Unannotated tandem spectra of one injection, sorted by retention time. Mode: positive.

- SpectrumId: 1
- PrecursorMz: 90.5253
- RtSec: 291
#Ion m/z	I(rel)
88.0215	1.00
79.0167	0.36
79.5205	0.17
90.5254	0.16
88.5220	0.11
78.3439	0.02
88.0624	0.02
//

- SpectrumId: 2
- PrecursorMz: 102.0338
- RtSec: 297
#Ion m/z	I(rel)
79.0168	1.00
88.0219	0.86
97.0277	0.58
84.9575	0.24
89.0183	0.17
93.9817	0.17
91.0295	0.15
100.0329	0.15
82.9880	0.09
97.0870	0.08
82.0218	0.06
89.0990	0.06
88.1257	0.04
88.1015	0.03
//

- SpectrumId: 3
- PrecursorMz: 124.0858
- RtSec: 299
#Ion m/z	I(rel)
124.0871	1.00
100.0280	0.16
//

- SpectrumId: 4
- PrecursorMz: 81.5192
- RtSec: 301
#Ion m/z	I(rel)
79.0165	1.00
79.5166	0.25
//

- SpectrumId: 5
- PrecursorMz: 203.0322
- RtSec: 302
#Ion m/z	I(rel)
162.0068	1.00
97.9941	0.79
203.0330	0.70
178.9977	0.60
184.0047	0.58
198.1336	0.58
187.9878	0.53
123.0903	0.52
186.0085	0.52
143.9934	0.49
186.1089	0.48
98.9885	0.42
182.0412	0.42
181.9527	0.39
160.9587	0.34
130.1299	0.33
157.8686	0.05
186.0601	0.05
//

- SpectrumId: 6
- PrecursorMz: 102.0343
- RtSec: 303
#Ion m/z	I(rel)
79.0182	1.00
88.0216	0.77
99.0202	0.08
91.0272	0.04
//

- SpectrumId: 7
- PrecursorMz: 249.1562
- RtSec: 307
#Ion m/z	I(rel)
136.0736	1.00
242.1281	0.48
159.1353	0.45
209.0373	0.42
244.0065	0.40
124.0894	0.38
149.0765	0.35
204.1196	0.33
201.9184	0.31
190.0516	0.26
171.0557	0.24
184.9256	0.23
158.0511	0.22
209.9496	0.20
171.1285	0.11
166.1021	0.03
//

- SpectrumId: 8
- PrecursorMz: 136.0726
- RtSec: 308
#Ion m/z	I(rel)
136.0719	1.00
122.0426	0.16
118.9262	0.12
84.0636	0.11
76.0327	0.02
//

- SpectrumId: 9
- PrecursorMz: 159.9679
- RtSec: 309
#Ion m/z	I(rel)
101.9499	1.00
131.9712	0.43
156.0404	0.41
130.9773	0.39
142.9482	0.39
159.9689	0.39
114.0882	0.37
108.9934	0.33
124.9435	0.33
142.0842	0.27
141.9728	0.24
//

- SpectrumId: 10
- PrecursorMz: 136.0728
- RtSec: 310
#Ion m/z	I(rel)
136.0737	1.00
133.0536	0.46
124.0519	0.32
125.0412	0.29
125.9767	0.13
94.0875	0.07
//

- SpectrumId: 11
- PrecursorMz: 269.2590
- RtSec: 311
#Ion m/z	I(rel)
269.2592	1.00
78.9678	0.20
174.0510	0.20
220.0587	0.19
155.0516	0.16
153.1628	0.15
233.2210	0.15
186.1142	0.15
244.2019	0.15
177.0620	0.15
241.3025	0.14
133.1019	0.13
229.0859	0.13
247.9882	0.12
211.9794	0.12
216.9670	0.10
252.1319	0.10
224.1893	0.09
154.1066	0.02
//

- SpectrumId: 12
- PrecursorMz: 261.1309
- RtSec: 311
#Ion m/z	I(rel)
261.1319	1.00
144.0031	0.57
243.1281	0.51
154.9346	0.44
98.9904	0.41
163.0006	0.40
162.0071	0.39
251.0817	0.36
232.0354	0.35
101.9518	0.34
236.9461	0.33
194.8893	0.32
227.1071	0.31
204.0369	0.28
233.1421	0.26
186.1060	0.24
149.0545	0.24
251.1196	0.22
109.0265	0.16
223.2021	0.03
//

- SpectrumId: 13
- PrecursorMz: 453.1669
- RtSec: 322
#Ion m/z	I(rel)
453.1673	1.00
390.4092	0.16
289.8930	0.14
258.9463	0.14
170.0172	0.13
206.0044	0.12
219.9205	0.11
329.0493	0.11
350.9023	0.10
162.9984	0.10
369.2015	0.10
366.4370	0.10
385.2644	0.10
359.2416	0.09
275.8796	0.08
348.2890	0.08
408.8174	0.07
414.0721	0.07
320.8708	0.06
381.9856	0.06
444.6978	0.06
212.0898	0.05
429.1352	0.04
449.6505	0.04
440.9033	0.04
424.0269	0.02
372.9662	0.02
130.9342	0.01
//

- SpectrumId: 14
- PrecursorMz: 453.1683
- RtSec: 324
#Ion m/z	I(rel)
453.1670	1.00
156.9339	0.42
198.0252	0.42
320.9964	0.36
321.2030	0.35
338.8452	0.33
270.9984	0.32
339.1270	0.32
351.9096	0.32
312.0336	0.31
355.3868	0.31
391.0038	0.31
356.1405	0.30
307.2825	0.30
348.3346	0.29
411.2664	0.28
451.4242	0.28
214.9082	0.26
365.4037	0.26
446.8315	0.25
224.0802	0.24
228.2241	0.24
332.9096	0.24
406.9154	0.23
324.2318	0.22
298.1128	0.21
396.0046	0.20
433.2773	0.20
369.1185	0.19
324.8908	0.17
345.0251	0.16
349.8688	0.16
432.1731	0.12
343.9734	0.08
185.7761	0.03
//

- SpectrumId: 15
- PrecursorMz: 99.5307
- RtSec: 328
#Ion m/z	I(rel)
97.0126	1.00
88.0045	0.87
88.0234	0.70
98.0050	0.65
97.0307	0.63
79.0175	0.61
89.9474	0.39
//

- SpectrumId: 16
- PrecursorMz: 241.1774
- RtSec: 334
#Ion m/z	I(rel)
241.1759	1.00
236.0255	0.33
172.0970	0.25
223.2077	0.23
207.1954	0.22
156.1096	0.21
183.0266	0.21
80.9483	0.20
207.1754	0.20
95.0871	0.19
197.0265	0.19
181.1139	0.15
163.0030	0.06
108.0673	0.02
205.0176	0.02
205.9353	0.02
//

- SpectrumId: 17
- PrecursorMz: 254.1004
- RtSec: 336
#Ion m/z	I(rel)
172.0973	1.00
254.1029	0.66
193.9971	0.37
151.1033	0.35
219.2077	0.35
140.0395	0.33
197.0161	0.33
112.0725	0.32
214.2147	0.32
232.9484	0.32
88.0474	0.29
239.1214	0.28
169.9344	0.26
239.1460	0.26
128.0362	0.25
97.9883	0.25
195.1036	0.24
238.0558	0.22
212.0060	0.21
183.9403	0.21
237.2191	0.12
201.0833	0.10
194.0220	0.06
86.9167	0.03
194.9287	0.03
229.9329	0.03
//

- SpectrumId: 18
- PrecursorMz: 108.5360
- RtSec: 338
#Ion m/z	I(rel)
89.9606	1.00
97.9923	0.92
//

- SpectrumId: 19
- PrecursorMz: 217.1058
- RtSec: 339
#Ion m/z	I(rel)
217.1050	1.00
155.0513	0.55
133.9730	0.45
195.0981	0.35
186.0604	0.34
103.0956	0.33
135.9200	0.32
159.1230	0.30
182.1086	0.29
177.9605	0.26
101.0587	0.22
196.0350	0.22
160.0850	0.21
193.0015	0.17
187.2420	0.16
140.9964	0.14
//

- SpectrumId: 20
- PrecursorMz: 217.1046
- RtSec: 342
#Ion m/z	I(rel)
217.1064	1.00
205.0529	0.33
147.1027	0.27
161.0173	0.19
176.0799	0.13
211.9890	0.03
//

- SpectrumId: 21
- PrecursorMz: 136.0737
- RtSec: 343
#Ion m/z	I(rel)
136.0735	1.00
124.0545	0.23
114.0218	0.17
130.0148	0.15
//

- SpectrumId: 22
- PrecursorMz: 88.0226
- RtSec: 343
#Ion m/z	I(rel)
88.0196	1.00
76.5158	0.50
//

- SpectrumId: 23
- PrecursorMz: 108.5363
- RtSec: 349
#Ion m/z	I(rel)
89.0185	1.00
99.0126	0.69
106.0375	0.67
97.9924	0.60
98.0161	0.41
101.8679	0.29
//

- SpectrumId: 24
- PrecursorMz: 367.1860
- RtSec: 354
#Ion m/z	I(rel)
345.2061	1.00
277.2750	0.55
291.0994	0.50
190.1559	0.45
214.1214	0.43
141.1073	0.42
220.1653	0.42
137.1395	0.42
346.2102	0.38
87.0428	0.38
215.0695	0.38
325.0547	0.38
309.1945	0.37
125.0326	0.36
186.8313	0.35
201.7886	0.34
256.1067	0.34
300.9059	0.34
252.2776	0.33
111.0414	0.32
140.1194	0.32
321.2520	0.31
197.0634	0.31
226.8979	0.31
249.8645	0.31
257.1450	0.29
194.0828	0.28
339.1737	0.28
309.0407	0.27
279.0424	0.26
327.0760	0.26
327.2089	0.25
365.3494	0.25
279.9065	0.24
365.2050	0.24
296.2680	0.23
//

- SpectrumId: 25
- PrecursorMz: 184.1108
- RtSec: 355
#Ion m/z	I(rel)
184.1137	1.00
169.0815	0.40
159.9689	0.32
180.0139	0.31
125.9830	0.30
141.9613	0.30
107.0676	0.27
166.0613	0.27
126.9654	0.26
97.9667	0.25
167.1429	0.25
84.9575	0.21
145.0719	0.20
181.0103	0.19
161.9595	0.18
162.0025	0.10
//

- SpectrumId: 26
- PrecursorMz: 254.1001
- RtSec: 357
#Ion m/z	I(rel)
172.0975	1.00
140.0393	0.95
254.0983	0.68
172.1260	0.62
194.0927	0.60
234.2607	0.56
169.0334	0.54
214.1048	0.53
180.1176	0.47
208.9826	0.46
173.1003	0.45
211.9014	0.44
193.0453	0.42
171.1726	0.41
181.0848	0.40
128.1057	0.39
212.0205	0.38
195.1865	0.36
219.2074	0.35
170.0274	0.34
135.1189	0.32
153.1333	0.32
239.1425	0.26
210.2175	0.25
232.1445	0.12
242.9485	0.10
180.2030	0.07
180.9778	0.04
199.1620	0.04
//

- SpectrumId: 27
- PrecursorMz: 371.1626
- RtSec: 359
#Ion m/z	I(rel)
371.1642	1.00
114.0872	0.38
259.0934	0.36
258.2524	0.35
260.9914	0.35
142.0867	0.32
369.3073	0.31
186.0927	0.30
369.2434	0.29
245.0729	0.27
190.9105	0.25
347.1989	0.25
352.3637	0.24
328.2015	0.20
260.1057	0.17
323.3077	0.17
201.0380	0.14
316.8236	0.12
239.0320	0.07
112.8694	0.03
118.1384	0.03
176.0161	0.03
186.9345	0.03
207.1874	0.03
345.7224	0.03
357.1870	0.03
//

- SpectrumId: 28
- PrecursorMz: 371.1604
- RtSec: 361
#Ion m/z	I(rel)
297.2788	1.00
346.2156	0.96
107.9665	0.87
167.0467	0.78
347.2033	0.72
282.9655	0.70
191.1005	0.65
199.0362	0.65
261.0529	0.65
331.2100	0.65
341.3269	0.65
158.9651	0.58
185.0287	0.58
365.1410	0.58
247.1663	0.57
129.0461	0.55
351.3499	0.52
153.1608	0.51
264.2912	0.49
282.1333	0.49
328.2062	0.49
304.8925	0.45
351.2307	0.45
331.9667	0.41
354.3339	0.38
369.3472	0.33
331.6951	0.29
332.2602	0.23
290.9438	0.14
113.0260	0.07
//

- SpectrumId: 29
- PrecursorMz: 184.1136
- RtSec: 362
#Ion m/z	I(rel)
184.1104	1.00
105.0327	0.63
180.0143	0.49
124.0899	0.44
165.0640	0.43
93.9145	0.37
125.9818	0.32
143.9561	0.24
143.9951	0.24
141.9557	0.23
156.1405	0.23
162.0054	0.22
168.0816	0.21
74.9396	0.16
113.9624	0.16
//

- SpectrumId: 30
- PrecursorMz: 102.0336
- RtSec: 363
#Ion m/z	I(rel)
97.0284	1.00
88.0233	0.91
79.0160	0.82
91.0275	0.37
96.8740	0.15
88.0832	0.12
88.0963	0.07
//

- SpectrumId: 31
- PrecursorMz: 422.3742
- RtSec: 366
#Ion m/z	I(rel)
422.3740	1.00
376.3239	0.61
377.3222	0.29
175.1592	0.27
393.3502	0.26
173.1063	0.24
332.2245	0.22
359.2466	0.21
379.3728	0.20
341.2320	0.20
222.7905	0.20
339.3909	0.20
124.0744	0.19
168.1357	0.19
243.1479	0.18
402.1331	0.18
320.8719	0.18
219.2083	0.18
361.2201	0.18
187.0004	0.17
203.1812	0.17
250.0508	0.17
190.8481	0.16
351.3320	0.16
348.3154	0.16
220.1660	0.15
317.9228	0.15
347.1076	0.15
394.3369	0.15
292.2141	0.15
314.8743	0.15
377.1374	0.15
252.2311	0.14
284.2316	0.14
332.3297	0.14
342.2427	0.14
//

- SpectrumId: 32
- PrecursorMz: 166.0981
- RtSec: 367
#Ion m/z	I(rel)
166.1005	1.00
143.9948	0.77
125.9876	0.71
84.9603	0.53
125.0864	0.44
153.0283	0.43
80.9488	0.38
124.0882	0.37
149.0553	0.35
162.0080	0.28
97.9906	0.27
147.9602	0.03
//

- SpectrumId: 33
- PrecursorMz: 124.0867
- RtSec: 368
#Ion m/z	I(rel)
124.0868	1.00
124.0360	0.11
123.0891	0.08
123.0513	0.06
//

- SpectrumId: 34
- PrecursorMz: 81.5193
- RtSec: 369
#Ion m/z	I(rel)
79.0181	1.00
//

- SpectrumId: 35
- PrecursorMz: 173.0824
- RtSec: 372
#Ion m/z	I(rel)
173.0816	1.00
96.0089	0.56
117.0564	0.47
150.0166	0.45
114.0931	0.41
154.9674	0.37
153.9395	0.26
97.9688	0.25
155.1581	0.16
167.8033	0.15
//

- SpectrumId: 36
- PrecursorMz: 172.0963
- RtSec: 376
#Ion m/z	I(rel)
150.0150	1.00
172.0943	0.74
159.0074	0.68
110.0213	0.67
109.0973	0.54
167.9547	0.42
86.0587	0.19
//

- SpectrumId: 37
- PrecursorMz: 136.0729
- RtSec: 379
#Ion m/z	I(rel)
136.0722	1.00
107.0220	0.28
96.0766	0.19
116.9956	0.19
94.0682	0.14
117.9545	0.02
//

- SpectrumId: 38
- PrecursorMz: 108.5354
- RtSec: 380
#Ion m/z	I(rel)
98.5109	1.00
97.5123	0.58
97.0280	0.57
//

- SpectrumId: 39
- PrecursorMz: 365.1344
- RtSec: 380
#Ion m/z	I(rel)
365.1343	1.00
363.2122	0.30
170.1932	0.27
174.9965	0.27
139.1089	0.26
307.9679	0.26
254.8890	0.25
254.0960	0.24
183.0052	0.22
253.2189	0.22
235.9279	0.21
323.0641	0.21
111.1124	0.20
252.9532	0.19
298.8979	0.18
283.1651	0.16
349.3986	0.16
185.0469	0.15
311.1896	0.15
277.2876	0.14
210.1912	0.13
299.1936	0.12
322.3391	0.12
224.2041	0.08
343.2751	0.02
//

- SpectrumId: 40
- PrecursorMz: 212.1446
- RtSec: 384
#Ion m/z	I(rel)
193.8730	1.00
200.0308	0.92
125.9907	0.89
152.0485	0.84
101.0569	0.79
169.0961	0.73
212.1417	0.71
120.0547	0.70
170.0930	0.68
189.9921	0.67
82.0382	0.65
149.1329	0.65
147.1197	0.62
195.1235	0.57
157.0261	0.56
159.8615	0.27
//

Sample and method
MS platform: maXis
Method: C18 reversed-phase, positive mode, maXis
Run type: blank
Data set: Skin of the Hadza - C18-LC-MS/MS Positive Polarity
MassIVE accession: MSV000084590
